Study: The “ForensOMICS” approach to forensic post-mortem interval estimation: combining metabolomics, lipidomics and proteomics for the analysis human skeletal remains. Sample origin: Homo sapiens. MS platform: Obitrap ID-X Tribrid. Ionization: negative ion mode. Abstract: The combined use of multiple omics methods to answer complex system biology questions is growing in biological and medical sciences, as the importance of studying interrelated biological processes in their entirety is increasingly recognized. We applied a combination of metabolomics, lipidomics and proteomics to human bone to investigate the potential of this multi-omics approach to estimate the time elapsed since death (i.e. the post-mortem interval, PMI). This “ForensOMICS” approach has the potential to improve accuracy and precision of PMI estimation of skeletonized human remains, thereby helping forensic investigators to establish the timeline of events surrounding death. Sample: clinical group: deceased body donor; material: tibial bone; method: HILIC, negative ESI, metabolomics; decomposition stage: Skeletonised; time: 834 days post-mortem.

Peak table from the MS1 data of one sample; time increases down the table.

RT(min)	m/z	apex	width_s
1.55	473.253	6.6e4	6
1.55	360.237	4.9e4	4
1.55	1024.983	4.6e4	4
1.55	795.400	3.7e4	3
1.56	481.329	1.8e5	6
1.56	439.282	7.9e4	6
1.56	386.968	7.1e4	6
1.56	534.282	6.2e4	7
1.56	810.378	5.9e4	4
1.56	755.375	4.9e4	3
1.56	1174.548	4.7e4	4
1.56	1074.495	4.7e4	4
1.56	630.287	3.7e4	4
1.57	726.382	1.4e5	10
1.57	411.268	8.2e4	7
1.57	995.471	7.1e4	4
1.57	648.368	6.8e4	5
1.57	1057.496	6.2e4	4
1.57	633.341	5.9e4	5
1.57	970.428	4.4e4	4
1.57	916.440	4.2e4	4
1.57	555.276	4.0e4	3
1.58	1039.481	1.1e5	2
1.58	1054.495	9.1e4	6
1.58	1069.490	9.0e4	4
1.58	867.397	8.3e4	4
1.58	911.417	7.5e4	3
1.58	996.476	7.5e4	5
1.58	489.117	7.2e4	5
1.58	364.966	6.8e4	4
1.58	1082.504	6.5e4	6
1.58	980.450	6.5e4	6
1.58	1115.521	6.4e4	3
1.58	1077.499	6.4e4	6
1.58	935.427	6.0e4	5
1.58	580.308	4.7e4	2
1.58	545.249	4.0e4	5
1.58	553.298	3.7e4	5
1.58	370.993	3.4e4	2
1.59	945.453	7.3e4	5
